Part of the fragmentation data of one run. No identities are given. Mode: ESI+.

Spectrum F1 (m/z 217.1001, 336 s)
217.1011 100
207.1140 11
198.9576 9
212.2042 8
204.1138 7
176.9344 7
210.9705 7
194.9412 4

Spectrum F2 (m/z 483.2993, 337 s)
483.3001 100
117.0895 20
407.2321 17
329.2039 14
196.1068 14
87.0438 12
481.2853 12
159.1140 11
103.0756 11
191.1244 10
193.1742 10
267.1672 10
308.9167 10
347.2094 10
435.2478 9
189.0431 9
383.3017 9
199.0977 9
351.1660 9
376.2481 9
451.4843 8
426.8160 8
228.0476 8
406.1957 8
255.1572 8
481.3525 8
480.7935 8
97.0651 7
355.2249 7
368.8685 7
449.2715 7
391.2474 7
161.1128 7
273.0964 7
337.2162 6
369.2636 6

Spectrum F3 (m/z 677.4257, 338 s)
133.0842 100
161.1176 44
484.7433 44
199.0917 37
334.8384 32
519.6841 31
421.2814 29
117.0889 28
103.0742 28
376.2445 28
537.3257 27
383.8841 27
498.7502 26
213.1125 26
175.1343 25
422.8382 25
591.3785 24
311.1976 23
647.3627 23
148.1102 23
563.3491 23
131.1014 23
332.1784 23
385.2525 23
644.9027 22
179.1139 22
193.1364 22
466.8062 21
515.2952 21
416.3437 21
446.8555 21
650.7127 21
661.4852 21
429.2092 20
147.0966 20
180.0004 20

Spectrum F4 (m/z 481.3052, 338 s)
117.0928 100
192.1338 90
147.1000 79
89.0579 65
103.0738 63
131.1016 58
479.2820 54
385.3757 48
87.0413 46
377.1855 44
133.0847 41
432.3587 41
374.2243 41
406.8489 40
249.1643 40
191.1363 39
308.9180 38
359.1912 37
439.0164 37
161.1077 36
265.1503 36
240.9847 35
445.2860 35
481.3097 34
199.1607 31
450.4682 31
227.1218 31
253.1001 31
452.8428 30
179.1287 30
392.8477 30
463.8324 29
372.8409 29
281.1959 28
417.2555 28
186.0564 28

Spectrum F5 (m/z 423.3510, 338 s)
320.2940 100
321.2968 21
413.3588 4
413.8551 3
207.0175 3
409.9829 3
302.7990 3
420.9921 3
207.1705 3
412.4657 3
263.8789 3
317.1676 3
406.1719 3
368.8688 3
354.8762 3
321.3831 3
269.9117 2
390.2163 2
399.2563 2
361.1855 2
352.1503 2
387.8820 2
370.2099 2
386.8909 2
303.0295 2
137.1300 2
355.8514 1
322.3691 1
321.8918 1

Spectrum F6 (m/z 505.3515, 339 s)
487.3488 100
241.1563 39
117.0981 33
503.3271 29
101.0859 26
161.1228 26
131.1030 25
369.3787 25
258.2310 24
248.1388 24
305.2312 23
443.3231 22
149.1300 22
314.8404 21
330.9003 21
175.1629 21
503.2347 20
320.1394 20
488.3649 20
135.1170 20
143.1030 19
445.2976 19
161.0195 19
300.1443 19
110.0551 18
457.8471 17
259.1626 17
260.1625 16
199.1699 16
330.3831 15
423.8800 15
486.2585 15
503.1465 15
281.8887 15
471.8133 15
344.2031 15

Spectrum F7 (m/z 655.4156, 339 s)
131.1068 100
89.0588 75
161.1173 71
103.0776 67
117.0917 57
522.9154 55
191.1296 48
213.1045 44
235.1494 43
287.2041 42
315.1255 41
123.0709 41
423.3255 41
147.1048 40
285.1639 38
359.1870 37
653.4637 34
602.2376 34
157.1182 33
318.1979 31
649.3702 31
133.0826 31
331.1546 31
497.8063 31
520.8483 30
169.0890 28
99.0893 28
245.1378 28
464.8201 28
566.7865 28
295.2163 26
307.2047 26
581.0482 26
597.2678 26
551.3322 25
167.1014 24

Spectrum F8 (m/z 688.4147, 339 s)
686.4507 100
418.8730 61
529.2766 61
177.1179 56
478.7973 55
655.4055 54
79.0629 53
671.7136 53
161.1231 51
417.2502 47
119.0869 47
685.9577 47
567.2899 46
147.0995 43
419.2594 42
569.7186 42
332.8503 40
339.1457 38
101.0595 38
431.8039 36
103.0769 35
542.7440 35
667.7631 33
665.0520 32
633.2945 31
384.2672 30
618.0002 29
567.3322 28
381.1959 28
537.3112 28
669.4844 28
549.3251 27
686.7883 27
505.3102 26
507.3121 26
532.1946 26

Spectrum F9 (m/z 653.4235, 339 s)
147.1021 100
117.0882 89
103.0777 71
104.0797 56
531.2891 43
131.1018 42
565.7632 42
213.1068 40
205.1405 38
489.8048 37
326.1174 37
347.3190 37
593.0381 36
604.8318 36
499.3068 36
275.1775 35
602.8953 34
221.1333 34
246.1445 34
126.0903 33
175.1262 33
165.1063 32
169.1101 32
254.1582 32
95.0105 30
441.3009 30
650.3927 30
523.7864 30
253.9065 29
331.1583 28
498.8228 28
250.1760 28
257.1325 28
441.8863 28
217.1479 28
384.8063 28

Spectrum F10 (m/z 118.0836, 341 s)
118.0843 100
118.0320 16
116.9657 12
117.1116 11

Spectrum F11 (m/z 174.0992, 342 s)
174.1022 100
153.0876 36
156.9605 35
149.9444 28

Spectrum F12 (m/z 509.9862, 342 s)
507.5087 100
312.9652 38
462.8036 32
452.5199 32
498.9872 32
133.0827 31
350.2285 29
492.8893 27
313.8651 24
507.9890 24
318.9423 24
126.1047 23
506.7773 23
351.1447 23
498.4982 23
462.1374 22
452.9312 22
323.8312 21
472.9210 20
225.0870 20
325.8244 20
454.9342 19
474.5738 19
508.2569 19
469.9697 18
277.9176 18
348.9797 17
201.0732 17
392.7918 16
299.2411 15
283.1741 14
355.2801 14
383.3154 12
295.1600 12
339.8540 11
355.2236 11

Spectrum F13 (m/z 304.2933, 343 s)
304.2973 100
212.2399 27
91.0529 13
300.9431 8
185.9357 7
282.1292 7
233.8781 7
272.8810 6
285.1749 5
185.1012 3

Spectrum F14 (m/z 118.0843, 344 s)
118.0846 100
79.4817 38

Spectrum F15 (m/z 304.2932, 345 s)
212.2329 100
195.0484 85
213.2333 85
238.9164 79
255.0485 74
285.1671 43
193.0459 19
252.7784 19

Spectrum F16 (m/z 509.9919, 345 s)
498.4919 100
507.5028 58
499.0070 54
178.1121 52
351.8699 37
440.1524 32
462.8183 29
480.5396 28
132.0681 28
489.4852 26
368.8680 26
315.2636 25
507.9844 25
147.1018 25
484.8432 25
506.8093 25
134.9901 25
89.0619 23
207.0551 23
364.8592 23
452.7897 22
481.4465 22
493.0246 21
453.9486 20
489.9149 20
508.2892 19
300.8839 18
339.9653 18
488.8020 18
229.9167 17
449.2543 17
329.1951 16
460.4985 16
503.7598 16
177.1140 15
246.9921 15

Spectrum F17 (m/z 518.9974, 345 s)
507.4980 100
498.4880 28
147.0995 27
515.9838 25
507.9966 22
340.9221 22
454.9210 18
163.0007 18
103.0719 18
238.9528 17
145.0893 17
272.0939 17
517.3871 17
395.4799 16
125.0942 16
342.0320 16
498.6541 16
304.8340 15
384.4522 15
470.8319 15
243.1183 15
248.9126 15
245.2167 14
321.9883 14
312.9696 14
312.0066 14
483.8264 14
516.7910 14
177.1055 13
422.7899 13
497.5200 13
175.1353 13
199.0984 12
401.2130 12
304.9162 12
485.1006 12

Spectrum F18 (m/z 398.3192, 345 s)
398.3249 100
383.2856 9
384.3002 7
292.9001 7
255.8489 5
267.9125 5
295.8889 4
316.8549 4
283.8908 4
121.0986 4
375.8828 4
241.1404 4
101.0595 4
371.8603 3
85.0274 3
367.8604 3
380.8832 3
272.9177 3
339.8959 3
353.2971 3
271.1236 3
150.1331 3
362.8965 3
387.0337 3
391.2322 3
337.1064 3
114.0741 2
342.8321 2
374.2410 2
369.2010 2
219.2113 2
369.1596 2
383.2457 2
396.2810 2
380.2926 2
296.3022 2

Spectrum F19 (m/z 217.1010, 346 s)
217.1018 100
175.0254 11
193.1019 7
154.0327 5

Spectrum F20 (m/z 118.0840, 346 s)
118.0871 100
83.0339 25

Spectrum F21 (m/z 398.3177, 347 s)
296.2960 100
368.8746 93
362.8606 77
311.9024 66
274.8909 66
331.8484 66
378.8770 60
223.9272 58
358.8614 58
285.8707 57
339.2654 51
193.0145 50
201.0311 48
297.0459 48
186.9156 44
342.9041 38
190.1231 37
383.2978 37
338.8695 36
355.9883 26
293.9040 11

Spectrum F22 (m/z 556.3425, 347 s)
556.3494 100
422.9086 14
103.0761 12
431.8705 11
304.8687 10
553.0542 9
489.2124 8
273.1684 8
278.9095 8
490.9830 8
501.3716 8
430.3196 7
523.7458 7
435.2539 7
157.0982 6
289.1597 6
117.0893 6
245.1332 6
187.1316 6
194.1179 6
541.1439 6
279.2208 6
554.3642 6
475.3173 6
463.2923 6
283.1876 5
403.2100 5
363.1771 5
401.2652 5
478.8048 5
343.3103 5
313.2204 5

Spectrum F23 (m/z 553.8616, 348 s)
103.0754 100
117.0909 86
161.1126 70
131.1028 68
95.0861 62
527.7986 61
260.1697 59
418.6672 57
379.6768 55
238.1463 55
175.1417 51
449.8461 51
519.4869 51
359.1994 47
284.7114 46
428.2922 45
89.0582 44
274.8931 43
305.1823 40
447.8112 40
501.3240 40
260.1485 39
410.8201 39
133.0863 39
147.1005 39
328.9164 39
524.8080 39
420.5016 38
377.2021 37
417.0923 34
550.9957 34
445.3193 33
147.1929 33
297.1877 33
334.3108 32
551.2925 32

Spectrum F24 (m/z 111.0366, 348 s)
97.0259 100
91.0301 58
100.0334 46
102.0355 34
87.0033 23
104.8793 9

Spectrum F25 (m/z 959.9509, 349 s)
959.9536 100
126.0509 22
745.2452 19
201.0295 18
609.8521 17
764.1542 16
827.8047 16
853.6160 16
717.3286 14
735.4310 14
562.1412 14
679.6821 14
856.7182 14
292.8926 13
880.1624 13
955.6523 12
826.8830 10
958.0916 10
373.2321 10
581.5038 10
670.4254 10
878.7794 10
928.7227 9
537.2347 9
854.1306 9
811.6456 9
957.9747 9
769.3554 8
421.3405 8
146.9991 7
902.0418 6
956.6779 5
904.2892 5
810.4845 4
717.0973 4
957.6224 4

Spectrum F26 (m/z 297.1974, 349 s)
205.9190 100
152.1443 88
252.9078 81
243.2108 76
209.0075 42
295.2250 37
242.9396 34
280.9082 29
279.2912 15

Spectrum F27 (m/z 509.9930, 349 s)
498.4912 100
507.4966 98
177.1122 43
161.1171 42
376.3878 38
315.1573 37
503.3009 36
237.1441 35
422.8445 35
99.0403 34
438.7840 33
372.7987 31
488.3285 31
485.9622 30
271.1640 30
131.1028 29
118.0948 28
441.1606 28
453.8056 28
101.0953 27
215.1449 26
339.9385 26
307.2291 25
507.9822 25
342.9240 25
403.2637 25
381.2888 24
418.2490 24
175.1304 24
411.8318 23
485.3024 23
103.0687 23
270.0859 23
497.9327 23
352.8177 23
499.0013 22

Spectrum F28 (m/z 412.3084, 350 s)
395.2867 100
396.2940 33
339.8209 29
210.8508 27
114.0565 25
397.2897 22
272.2057 22
95.0878 20
236.8846 20
149.1287 19
400.8192 17
395.8073 17
402.9253 16
126.1095 16
346.8480 15
159.0776 15
395.3282 15
249.1633 12
161.1344 11
377.2824 11
309.0479 11
374.8766 10
385.1525 9
386.9532 9
396.2405 8
401.1218 2

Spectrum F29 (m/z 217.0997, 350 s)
174.9721 100
130.9990 82
82.9451 77
173.0758 60
118.0865 53
122.0646 52
111.1366 24
180.1125 15
210.0696 15

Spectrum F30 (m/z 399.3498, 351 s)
296.2932 100
297.2961 20
298.3070 2
346.6976 1
111.1211 1
296.3501 1
367.8712 1
379.9418 1
184.9337 1
336.9829 1
383.3067 1

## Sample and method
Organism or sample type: Homo sapiens
Instrument: maXis
Run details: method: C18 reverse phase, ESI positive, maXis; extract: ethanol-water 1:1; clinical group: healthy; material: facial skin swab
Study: Shiseido skin samples
